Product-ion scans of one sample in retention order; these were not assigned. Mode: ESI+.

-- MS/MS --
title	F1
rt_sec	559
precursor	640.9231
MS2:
87.0464=40
200.1214=4
203.1331=5
341.2022=5
399.2392=3
475.2986=4
528.8116=3
591.3831=4
617.4222=6
617.9269=6
618.4251=4
640.9241=100

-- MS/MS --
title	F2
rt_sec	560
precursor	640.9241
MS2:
87.0464=28
203.1310=4
399.2404=2
417.2563=4
460.8213=2
533.3359=2
591.3809=4
617.4203=16
617.9181=6
618.4204=5
640.9231=100

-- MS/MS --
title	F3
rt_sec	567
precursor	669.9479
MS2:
87.0459=23
200.1254=5
203.1319=11
204.1348=3
341.1994=3
417.2569=3
418.2614=3
646.4371=8
646.9400=5
669.9478=100

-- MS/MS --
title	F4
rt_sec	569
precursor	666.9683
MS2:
87.0466=100
88.0485=9
115.0783=8
117.0952=14
145.0884=9
157.1302=9
175.1399=13
200.1261=8
203.1315=38
204.1367=10
233.1804=14
234.1862=5
261.1774=9
319.2210=6
341.2030=6
359.2104=8
457.2921=7
533.3420=7
631.4108=5
646.4429=20
646.9451=13
647.4388=6

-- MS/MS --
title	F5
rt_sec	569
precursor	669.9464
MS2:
87.0460=34
88.0509=3
117.0946=2
145.0909=3
175.1379=2
203.1325=5
261.1770=3
283.2679=2
341.1999=7
417.2670=2
475.2896=4
490.8254=2
515.3301=3
533.3398=2
573.3735=2
591.3839=3
617.4272=3
646.4473=8
646.9471=7
647.4370=3
649.4271=2
669.9471=100

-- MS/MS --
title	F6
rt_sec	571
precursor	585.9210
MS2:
157.1248=61
158.9663=36
490.8302=36
565.3925=51
565.8947=44
582.3797=70
582.8876=100

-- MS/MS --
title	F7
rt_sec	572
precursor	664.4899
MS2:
87.0458=100
88.0515=9
200.1297=10
203.1326=17
341.2009=8
475.3019=9
533.3351=9
646.4381=17

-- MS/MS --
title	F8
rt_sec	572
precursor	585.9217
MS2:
99.0852=77
157.1246=78
565.3966=100
582.8884=69

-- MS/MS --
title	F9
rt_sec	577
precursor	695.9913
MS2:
87.0462=100
117.0932=22
145.0886=12
200.1241=11
203.1337=24
216.9303=11
226.9561=10
229.1450=7
233.1790=9
261.1704=8
341.2008=9
675.4685=14
675.9683=22
676.4678=12
692.4506=7

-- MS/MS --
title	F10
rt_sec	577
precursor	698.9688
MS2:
87.0462=24
99.0842=3
200.1261=3
203.1326=7
226.9581=7
233.1791=2
261.1788=5
313.2069=2
341.2003=2
359.2067=2
399.2357=2
417.2586=3
675.4708=6
675.9656=7
676.4709=3
698.9689=100

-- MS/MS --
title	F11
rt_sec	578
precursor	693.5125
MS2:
81.0321=6
87.0462=100
88.0502=5
117.0960=18
145.0905=11
157.1276=12
175.1374=7
200.1270=9
203.1337=29
233.1826=7
261.1761=6
359.2070=5
417.2586=12
475.2958=6
690.4680=6
691.4808=16

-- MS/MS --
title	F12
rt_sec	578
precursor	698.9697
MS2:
81.0327=3
87.0462=31
88.0502=2
99.0820=2
145.0902=3
200.1290=2
203.1337=9
226.9560=3
261.1791=3
341.2021=2
417.2587=3
429.2898=1
457.2891=2
475.3006=2
515.3320=2
533.3347=2
649.4311=2
675.4667=7
675.9692=4
676.4700=2
676.9804=2
698.9695=100

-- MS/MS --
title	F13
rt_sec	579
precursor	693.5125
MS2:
81.0345=6
87.0463=100
88.0502=6
115.0781=5
117.0940=10
145.0901=7
157.1279=6
175.1355=8
200.1277=8
203.1344=33
226.9615=6
261.1734=8
319.2198=5
341.2020=7
359.2168=6
417.2569=12
475.2938=5
591.3835=5
675.4569=8
690.4757=6
690.5331=5
691.4704=12

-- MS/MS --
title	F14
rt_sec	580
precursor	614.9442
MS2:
145.0867=18
157.1273=89
371.2502=21
565.3951=20
588.3965=28
594.4180=43
611.4089=33
611.9002=100
612.4083=50

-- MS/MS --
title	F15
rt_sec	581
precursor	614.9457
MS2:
87.0472=28
99.0833=44
157.1264=69
215.1698=33
295.1945=21
353.2397=25
402.8271=21
594.4213=42
594.9218=50
611.4045=47
611.8999=100
612.4122=28
613.3964=31

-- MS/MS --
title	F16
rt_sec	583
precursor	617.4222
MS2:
87.0472=5
99.0820=9
157.1266=12
393.9774=4
455.9930=5
476.0055=5
478.0042=5
540.0154=21
558.0224=6
573.3783=4
594.4147=8
594.9130=5
615.5939=20
617.4207=100

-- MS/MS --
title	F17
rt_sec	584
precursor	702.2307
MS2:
167.0603=10
223.0696=30
225.0497=7
226.9573=12
285.0168=19
286.0232=5
297.0866=5
299.0686=29
300.0690=5
355.0772=56
356.0773=18
357.0753=12
359.0381=31
360.0352=6
371.1110=20
429.0966=13
430.0991=7
698.4681=35
698.9695=100
699.4714=55
699.9755=26
700.4733=7

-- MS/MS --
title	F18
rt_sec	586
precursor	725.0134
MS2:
87.0460=100
99.0830=13
117.0937=20
145.0902=20
157.1280=9
175.1392=13
203.1335=31
233.1840=10
258.1713=8
261.1766=14
319.2198=8
320.8747=7
341.2066=7
389.2644=7
399.2474=9
417.2593=13
438.2952=8
573.3774=8
679.4756=7
704.4832=14
704.9858=9
707.4710=7

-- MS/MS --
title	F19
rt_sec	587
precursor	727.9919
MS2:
87.0464=28
88.0506=2
117.0928=3
145.0881=4
200.1286=2
203.1355=10
226.9593=3
255.1651=3
261.1702=2
319.2217=2
341.2023=3
417.2606=5
475.3051=3
649.4409=2
704.4872=3
704.9875=3
724.8337=11
725.1649=12
725.5064=14
725.8494=8
726.1924=8
727.9948=100

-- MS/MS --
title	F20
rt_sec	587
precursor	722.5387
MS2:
81.0352=7
87.0467=100
99.0852=7
117.0951=22
145.0884=10
157.1239=6
175.1385=11
200.1269=16
203.1339=43
233.1814=17
255.1604=8
261.1768=13
313.2062=6
319.2181=6
341.2046=6
417.2618=8
591.3842=6
704.4869=7
707.4711=8
720.9632=6

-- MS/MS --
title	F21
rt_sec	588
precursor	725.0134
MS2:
81.0333=5
87.0463=100
117.0945=20
145.0901=14
157.1270=4
175.1386=11
200.1272=12
203.1345=32
204.1353=4
233.1797=5
261.1755=10
319.2179=4
320.8742=4
341.2012=5
359.2170=5
417.2535=5
429.2917=4
438.3005=4
591.3864=4
649.4320=4
704.5040=8
704.9886=9

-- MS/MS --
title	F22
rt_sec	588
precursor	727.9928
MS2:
87.0466=25
88.0519=2
145.0889=2
200.1298=2
203.1324=5
204.1362=3
258.1685=2
261.1782=2
417.2557=3
457.2851=2
475.2980=2
533.3444=2
649.4309=2
704.4915=5
704.9854=4
707.4747=2
724.8360=8
725.1755=7
725.5024=6
725.8461=8
726.1885=4
727.9933=100

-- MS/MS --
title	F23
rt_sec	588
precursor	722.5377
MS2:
81.0346=5
87.0469=100
117.0943=17
145.0900=7
157.1260=10
175.1361=14
200.1271=8
203.1345=26
204.1396=5
229.1513=11
233.1829=11
261.1774=9
313.2012=4
319.2226=10
359.2123=8
399.2565=5
417.2561=11
475.2991=9
533.3384=6
591.3910=6
704.4872=5
707.4787=6

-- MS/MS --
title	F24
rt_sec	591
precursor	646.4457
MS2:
90.9799=4
157.1247=10
252.8787=5
490.8262=4
623.9343=5
646.4451=100

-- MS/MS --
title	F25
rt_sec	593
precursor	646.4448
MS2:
133.0901=3
157.1267=9
177.1245=4
308.9082=3
623.4415=4
623.9471=7
646.4468=100

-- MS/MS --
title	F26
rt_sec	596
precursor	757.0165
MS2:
81.0317=4
87.0461=26
88.0483=3
200.1320=5
203.1317=9
226.9572=4
229.1470=2
255.1674=2
261.1764=4
319.2265=2
359.2106=2
417.2600=4
418.2609=2
475.2989=2
533.3419=2
591.3860=2
649.4416=2
707.4840=2
733.5063=3
754.0391=2
754.5378=2
757.0123=100

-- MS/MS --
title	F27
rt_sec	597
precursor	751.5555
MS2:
87.0458=100
88.0493=6
117.0944=15
145.0894=15
175.1362=5
203.1327=40
218.9251=6
233.1788=7
261.1762=15
319.2249=6
341.2040=6
417.2549=9
733.4982=7
748.5036=14
749.5021=7

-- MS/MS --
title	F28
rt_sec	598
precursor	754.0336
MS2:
81.0350=4
87.0462=100
117.0942=13
145.0893=6
157.1274=7
175.1376=5
200.1266=10
203.1336=27
204.1367=6
226.9560=4
229.1517=7
261.1765=14
319.2208=5
341.2017=6
399.2425=5
417.2592=6
475.2949=5
533.3447=4
591.3807=5
733.5056=12
734.0245=8
754.0306=4

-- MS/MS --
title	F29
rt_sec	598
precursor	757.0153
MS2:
87.0458=24
145.0900=3
200.1267=3
203.1332=9
204.1389=2
216.9271=1
229.1492=1
261.1767=4
319.2234=1
359.2140=2
399.2458=2
417.2607=4
475.2956=2
533.3484=2
591.3864=2
649.4250=2
733.5062=5
734.0038=1
734.4991=2
754.0484=2
754.5318=1
757.0140=100

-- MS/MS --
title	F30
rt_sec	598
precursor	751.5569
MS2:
81.0334=7
87.0462=100
88.0493=9
117.0939=19
145.0910=12
157.1273=8
175.1362=8
200.1254=12
203.1328=31
229.1480=9
233.1810=6
261.1789=12
341.2007=9
417.2576=9
457.2968=6
475.3022=8
533.3439=5
649.4251=5
707.4678=5
733.5143=11
748.5143=9
749.5080=8

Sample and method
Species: Mus musculus
Instrument: maXis
Preparation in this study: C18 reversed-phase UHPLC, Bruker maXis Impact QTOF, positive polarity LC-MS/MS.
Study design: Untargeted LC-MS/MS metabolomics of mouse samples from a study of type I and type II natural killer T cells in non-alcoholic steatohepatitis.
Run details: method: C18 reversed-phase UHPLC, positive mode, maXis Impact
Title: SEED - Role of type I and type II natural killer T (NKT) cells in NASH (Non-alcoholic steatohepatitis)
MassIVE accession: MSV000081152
